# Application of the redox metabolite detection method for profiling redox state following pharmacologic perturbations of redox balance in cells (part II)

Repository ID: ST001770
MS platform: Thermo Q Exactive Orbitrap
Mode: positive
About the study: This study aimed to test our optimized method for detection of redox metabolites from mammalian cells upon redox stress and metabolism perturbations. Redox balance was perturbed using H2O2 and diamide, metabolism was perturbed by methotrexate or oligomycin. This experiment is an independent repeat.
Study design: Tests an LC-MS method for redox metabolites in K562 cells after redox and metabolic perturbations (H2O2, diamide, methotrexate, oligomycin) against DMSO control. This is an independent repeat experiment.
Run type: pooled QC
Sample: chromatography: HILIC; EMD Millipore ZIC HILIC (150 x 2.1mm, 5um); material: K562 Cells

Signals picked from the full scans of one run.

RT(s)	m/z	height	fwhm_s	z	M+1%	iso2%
7	224.908	6.4e4	54	-	-	-
7	280.140	4.2e4	12	-	-	-
8	121.040	4.4e4	52	-	-	-
10	561.473	6.9e4	66	-	-	-
10	383.217	5.6e4	16	-	-	-
13	180.077	4.4e4	33	-	-	-
13	300.168	4.1e4	7	-	-	-
14	211.108	4.7e4	18	-	-	-
14	139.112	4.5e4	10	-	-	-
14	212.164	4.4e4	54	-	-	-
14	136.105	4.3e4	15	-	-	-
16	392.038	6.6e4	9	-	-	-
16	177.045	6.3e4	34	-	-	-
16	368.962	5.3e4	25	-	-	-
17	471.105	6.1e4	48	-	-	-
17	250.188	5.7e4	49	-	-	-
17	170.997	5.6e4	28	-	-	-
17	238.118	5.2e4	9	-	-	-
17	328.233	5.2e4	9	-	-	-
17	685.201	4.6e4	21	-	-	-
17	239.231	3.8e4	7	-	-	-
19	375.066	4.5e4	10	-	-	-
19	141.077	4.4e4	12	-	-	-
19	188.093	3.8e4	15	-	-	-
20	232.010	4.9e4	15	-	-	-
20	99.055	4.7e4	49	-	-	-
22	254.921	4.6e4	15	-	-	-
23	121.966	5.5e4	54	-	-	-
23	327.078	4.7e4	22	-	-	-
23	178.134	4.5e4	16	-	-	-
25	237.170	6.0e4	18	-	-	-
25	588.501	5.7e4	51	-	-	-
25	126.091	5.1e4	43	-	-	-
25	162.103	4.5e4	19	-	-	-
25	143.118	4.5e4	15	-	-	-
26	252.923	9.8e4	39	-	-	-
26	293.949	4.7e4	27	-	-	-
26	211.119	4.3e4	6	-	-	-
26	244.118	4.3e4	21	-	-	-
28	233.915	8.3e4	48	-	-	-
